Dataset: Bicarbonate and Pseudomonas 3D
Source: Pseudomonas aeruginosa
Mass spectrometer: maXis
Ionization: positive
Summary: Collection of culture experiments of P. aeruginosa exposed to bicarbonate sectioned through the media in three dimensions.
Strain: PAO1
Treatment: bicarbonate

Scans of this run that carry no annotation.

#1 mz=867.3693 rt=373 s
MZ | int
207.0951 | 9
222.2816 | 14
285.2026 | 13
322.1850 | 11
325.1639 | 9
421.3227 | 9
437.1914 | 15
438.2089 | 10
448.9596 | 11
453.1668 | 100
454.1696 | 19
455.1648 | 20
455.2407 | 12
456.1907 | 11
483.8763 | 11
485.4078 | 11
494.4448 | 9
535.8712 | 10
583.4637 | 11
591.5629 | 9
605.5367 | 9
665.1047 | 11

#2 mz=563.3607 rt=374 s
MZ | int
107.0521 | 9
133.0408 | 10
141.1394 | 9
153.9258 | 10
154.0491 | 9
223.1272 | 10
263.2079 | 10
267.0482 | 9
272.1996 | 15
284.2067 | 10
289.1837 | 9
292.1692 | 34
293.1641 | 12
293.2061 | 11
294.1814 | 100
295.1848 | 18
309.0945 | 10
316.1199 | 14
402.0617 | 8
403.0109 | 11
435.4174 | 9
508.4572 | 9

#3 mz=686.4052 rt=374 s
MZ | int
167.0737 | 11
185.0833 | 8
270.1104 | 9
270.1837 | 62
271.1862 | 27
272.2010 | 100
272.2682 | 10
273.2034 | 38
361.1190 | 9
367.0091 | 11
393.0492 | 9
402.1255 | 9
403.0987 | 9
407.2358 | 10
453.1633 | 9
491.0872 | 8
520.7400 | 10
539.6837 | 9
574.3056 | 10
587.3164 | 9
683.3232 | 23
684.3121 | 33

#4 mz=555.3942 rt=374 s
MZ | int
77.0894 | 7
158.0594 | 5
211.1425 | 5
238.9480 | 6
258.1612 | 6
261.9051 | 6
270.1855 | 17
271.1912 | 6
272.2004 | 80
273.2086 | 16
282.1829 | 10
284.2013 | 100
284.2603 | 8
284.2871 | 5
285.2035 | 23
286.1785 | 11
288.1949 | 13
300.1990 | 7
313.1933 | 7
340.9432 | 6
341.0973 | 6
369.4427 | 5

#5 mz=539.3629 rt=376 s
MZ | int
270.1856 | 50
271.1881 | 11
272.2010 | 100
273.2041 | 8

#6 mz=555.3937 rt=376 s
MZ | int
147.8727 | 10
159.0671 | 9
188.8777 | 9
233.1637 | 7
243.1947 | 8
245.1080 | 8
259.1330 | 9
270.1860 | 52
271.1907 | 20
272.2005 | 100
273.2047 | 9
282.1461 | 8
282.1749 | 16
284.2011 | 28
285.2043 | 9
286.1368 | 9
286.1797 | 10
288.1948 | 73
357.1937 | 8
362.9836 | 8
373.8725 | 8
400.9863 | 8

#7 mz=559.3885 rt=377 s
MZ | int
270.1853 | 18
271.1883 | 9
272.2005 | 100
273.2024 | 24
274.2052 | 8
284.2052 | 4
288.1949 | 100
288.2363 | 3
289.1982 | 35

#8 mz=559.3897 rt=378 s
MZ | int
66.9514 | 4
85.9323 | 4
137.0229 | 4
159.0956 | 4
179.0379 | 4
180.9099 | 3
190.0788 | 3
193.0750 | 4
210.1672 | 3
254.1842 | 4
269.1865 | 7
270.1850 | 16
272.1997 | 69
273.2048 | 16
274.1790 | 12
274.2077 | 6
275.9269 | 4
288.1956 | 100
289.1980 | 16
290.2036 | 4
441.1850 | 4
499.2522 | 4

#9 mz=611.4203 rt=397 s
MZ | int
174.0880 | 12
234.8145 | 11
284.2097 | 10
284.8769 | 12
296.1996 | 20
297.2029 | 16
298.2142 | 69
299.2177 | 33
301.1729 | 10
302.8119 | 10
303.9020 | 11
310.0909 | 11
314.2109 | 100
315.2102 | 26
316.2154 | 20
380.2058 | 10
398.1329 | 11
413.2745 | 11
437.0983 | 17
498.1953 | 11
517.0490 | 11
523.2962 | 13

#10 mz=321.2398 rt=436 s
MZ | int
55.9079 | 7
156.0787 | 7
159.0647 | 16
160.0725 | 20
160.0986 | 8
168.0768 | 17
170.0585 | 8
172.0739 | 23
183.0664 | 30
184.0752 | 66
185.0814 | 40
186.0909 | 15
196.0784 | 11
198.0903 | 100
198.1262 | 11
199.0999 | 15
210.0897 | 28
212.1056 | 13
224.1037 | 27
225.1114 | 8
237.1139 | 7
319.2948 | 7

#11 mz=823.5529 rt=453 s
MZ | int
112.0473 | 13
142.9423 | 9
213.2186 | 9
327.1458 | 10
341.0240 | 9
341.2595 | 10
344.1771 | 8
355.0856 | 8
357.1844 | 14
383.1734 | 9
433.2592 | 9
449.1917 | 9
454.3419 | 9
527.3193 | 100
528.3228 | 20
529.3187 | 16
543.2825 | 8
549.3091 | 14
550.3131 | 17
632.6013 | 9
792.3885 | 9
806.4388 | 10

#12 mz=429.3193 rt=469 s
MZ | int
60.9394 | 15
86.0927 | 12
116.9821 | 13
123.1193 | 13
132.1000 | 18
136.1192 | 17
137.1346 | 17
148.0903 | 19
159.0781 | 11
203.1777 | 11
261.1335 | 12
275.1945 | 12
297.1450 | 12
324.3295 | 35
324.7555 | 15
325.3260 | 31
357.2913 | 11
399.2487 | 15
402.1294 | 11
410.3102 | 13
427.2146 | 13
429.3204 | 100

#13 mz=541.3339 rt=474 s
MZ | int
85.0226 | 9
151.0342 | 8
187.0562 | 22
198.1179 | 9
211.1284 | 23
212.1327 | 16
225.1463 | 20
235.1286 | 10
252.1032 | 9
284.2836 | 9
288.1914 | 9
297.2512 | 9
301.1399 | 26
357.1877 | 38
358.1860 | 22
368.2171 | 9
372.2138 | 15
395.2762 | 48
395.3499 | 9
415.2411 | 12
495.4576 | 9
541.3337 | 100

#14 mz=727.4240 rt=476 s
MZ | int
135.0453 | 6
135.0799 | 6
164.9325 | 8
184.0730 | 8
201.0779 | 6
202.0403 | 7
249.0417 | 6
269.1540 | 6
315.1061 | 25
321.2452 | 9
333.2463 | 7
377.3035 | 7
393.2599 | 7
401.1830 | 6
401.2754 | 8
417.2892 | 7
425.2694 | 6
429.2343 | 7
435.3078 | 41
453.1815 | 6
503.2395 | 9
727.4246 | 100

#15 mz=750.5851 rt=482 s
MZ | int
89.0542 | 7
184.0744 | 13
211.1256 | 8
221.1156 | 5
345.0737 | 4
347.2647 | 6
357.1411 | 4
381.2610 | 100
382.2656 | 42
383.2672 | 6
389.2727 | 5
390.2987 | 9
390.4015 | 4
391.2828 | 16
392.2498 | 5
392.3145 | 79
393.2607 | 13
393.3165 | 24
393.3803 | 4
394.3222 | 5
395.2368 | 6
397.2336 | 7

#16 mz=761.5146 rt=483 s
MZ | int
135.1169 | 9
171.1371 | 10
184.0726 | 100
185.0755 | 16
211.1280 | 13
233.1112 | 79
234.1152 | 12
234.1421 | 9
235.1256 | 9
363.2596 | 10
381.2615 | 73
381.3224 | 20
382.2647 | 26
383.2714 | 11
391.2858 | 12
392.3223 | 29
403.2451 | 49
404.2499 | 14
405.2201 | 8
405.2542 | 20
405.2966 | 22
406.2643 | 10

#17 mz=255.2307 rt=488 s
MZ | int
83.0472 | 12
85.0263 | 12
112.1357 | 9
115.0572 | 16
141.0921 | 9
146.0571 | 12
155.0871 | 10
156.0987 | 10
160.0423 | 10
161.0448 | 10
171.0669 | 10
174.9049 | 13
175.0627 | 30
179.0805 | 11
186.0531 | 100
188.0799 | 19
200.0729 | 11
211.1078 | 9
213.0357 | 9
214.1251 | 14
230.1896 | 10
250.0843 | 11

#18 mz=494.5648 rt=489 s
MZ | int
81.0688 | 4
127.0834 | 4
134.0446 | 4
140.0673 | 11
141.0709 | 5
142.9455 | 13
145.0174 | 4
184.0759 | 4
192.0903 | 4
193.0854 | 5
215.0219 | 4
242.2834 | 8
268.2828 | 4
270.3082 | 5
325.2393 | 4
342.6777 | 4
375.2035 | 4
377.2744 | 5
399.3282 | 4
433.2673 | 5
492.3315 | 8
494.5662 | 100

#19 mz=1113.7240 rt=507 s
MZ | int
199.1742 | 10
267.2204 | 9
275.1088 | 11
376.8494 | 8
415.3430 | 8
428.2918 | 9
429.2467 | 13
431.2505 | 8
456.1612 | 8
466.5316 | 10
573.4199 | 8
637.3143 | 9
695.2487 | 10
724.6311 | 8
727.6146 | 9
729.4387 | 100
730.4520 | 11
751.3870 | 11
760.5632 | 10
764.4219 | 9
782.6655 | 11
1055.8939 | 12

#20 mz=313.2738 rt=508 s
MZ | int
91.0511 | 13
93.0680 | 12
95.0479 | 11
97.0859 | 11
121.1007 | 14
131.0900 | 14
142.0644 | 16
146.0581 | 50
147.0650 | 24
167.8610 | 13
172.0713 | 30
174.0558 | 20
175.0619 | 100
175.0876 | 14
176.0703 | 20
180.0369 | 13
182.0965 | 14
186.0544 | 30
188.0708 | 76
225.1123 | 11
253.1873 | 13
259.2293 | 11

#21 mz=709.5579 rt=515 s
MZ | int
140.0668 | 5
163.1122 | 5
227.2374 | 5
228.2694 | 4
314.6583 | 5
332.7166 | 7
346.2561 | 5
351.2506 | 37
352.2557 | 12
353.2663 | 100
353.3371 | 5
354.2690 | 16
363.2562 | 4
370.6928 | 5
376.3315 | 4
377.2682 | 5
378.2804 | 5
379.0055 | 5
379.2835 | 57
380.2851 | 22
383.2898 | 4
387.2875 | 5

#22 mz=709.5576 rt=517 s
MZ | int
132.1047 | 11
160.0198 | 13
177.9783 | 12
184.0788 | 12
201.1090 | 12
244.0232 | 12
283.8048 | 14
305.2413 | 29
319.0992 | 11
349.3704 | 12
351.2503 | 71
352.2535 | 21
353.2663 | 99
354.2610 | 26
356.2627 | 12
377.2699 | 12
378.3057 | 13
379.2836 | 100
380.2906 | 14
419.2326 | 12
429.2510 | 12
429.2839 | 12

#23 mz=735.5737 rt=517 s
MZ | int
163.1530 | 7
183.9115 | 8
184.0726 | 43
185.0752 | 8
244.1505 | 8
319.2555 | 7
363.2906 | 14
376.7685 | 7
377.2510 | 7
378.2831 | 7
379.2432 | 9
379.2829 | 100
380.2863 | 18
381.2866 | 12
393.2503 | 7
395.3331 | 7
401.2969 | 7
403.2755 | 8
494.5622 | 7
497.2471 | 7
732.5130 | 7
735.5736 | 8

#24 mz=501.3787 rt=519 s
MZ | int
79.0460 | 13
118.0791 | 14
138.0954 | 14
142.9399 | 11
181.0491 | 12
189.0172 | 11
191.0999 | 13
201.0189 | 11
209.1112 | 12
212.0997 | 13
219.1398 | 14
224.0219 | 13
272.1726 | 11
291.2367 | 15
305.0923 | 14
341.2333 | 14
341.2664 | 14
346.3268 | 12
349.2776 | 12
358.8601 | 11
412.3019 | 12
501.3773 | 100

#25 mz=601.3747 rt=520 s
MZ | int
124.0851 | 20
137.1276 | 13
149.0552 | 19
163.1120 | 27
164.1153 | 17
205.1232 | 12
219.1782 | 25
222.1543 | 14
245.1734 | 14
267.1216 | 100
268.1226 | 19
268.1570 | 12
292.2585 | 12
295.1678 | 13
297.2067 | 13
297.2889 | 14
323.1858 | 32
324.1888 | 36
334.2922 | 12
415.1768 | 28
416.1808 | 22
527.3044 | 19

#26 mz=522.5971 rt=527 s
MZ | int
125.0614 | 11
147.0569 | 10
154.0961 | 11
174.1041 | 10
184.0734 | 9
184.1138 | 11
264.2687 | 22
265.2745 | 10
270.3229 | 9
277.2165 | 10
281.2356 | 9
327.2286 | 9
339.0155 | 9
339.2498 | 12
343.8675 | 9
347.2819 | 13
380.2957 | 10
395.1804 | 9
464.3149 | 9
497.8370 | 9
505.3829 | 9
522.5985 | 100

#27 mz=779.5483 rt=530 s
MZ | int
171.1295 | 12
184.0708 | 25
200.8189 | 13
241.1101 | 13
247.2415 | 11
278.9535 | 12
279.2690 | 11
304.1210 | 11
315.1561 | 12
334.2380 | 12
350.2629 | 11
374.0843 | 11
421.2596 | 24
421.2948 | 14
422.2582 | 17
465.2964 | 11
503.3741 | 11
505.1998 | 12
599.5337 | 15
605.5449 | 12
733.5306 | 15
779.5524 | 100

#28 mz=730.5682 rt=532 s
MZ | int
89.0599 | 11
97.0975 | 11
117.0882 | 11
133.0830 | 33
133.1096 | 11
155.0079 | 12
155.0549 | 12
177.1111 | 25
178.1126 | 11
184.0732 | 100
191.1136 | 11
221.1600 | 14
299.2917 | 15
321.2332 | 11
347.2731 | 12
350.2626 | 19
375.1382 | 12
375.2887 | 16
377.3243 | 11
421.2522 | 29
455.1090 | 13
730.5676 | 20

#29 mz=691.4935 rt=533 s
MZ | int
122.0255 | 10
161.1306 | 9
215.1357 | 8
258.1038 | 8
296.2857 | 9
335.2219 | 19
336.2191 | 11
337.2232 | 10
341.1745 | 8
354.1460 | 9
359.2253 | 9
365.2519 | 8
379.2767 | 11
380.2722 | 8
393.2660 | 10
426.2950 | 12
427.1819 | 9
495.3517 | 9
593.5762 | 9
629.4030 | 9
629.8794 | 8
691.4921 | 100

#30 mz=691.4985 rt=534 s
MZ | int
149.1300 | 9
165.0501 | 7
177.1149 | 8
180.0502 | 7
184.0719 | 10
212.2444 | 7
215.0832 | 7
219.1822 | 7
224.0100 | 8
229.0120 | 8
247.0601 | 6
283.1120 | 7
304.2560 | 6
307.2243 | 7
313.7706 | 7
335.2226 | 7
336.2541 | 9
380.3033 | 7
392.3088 | 7
424.7819 | 7
629.4129 | 6
691.4976 | 100
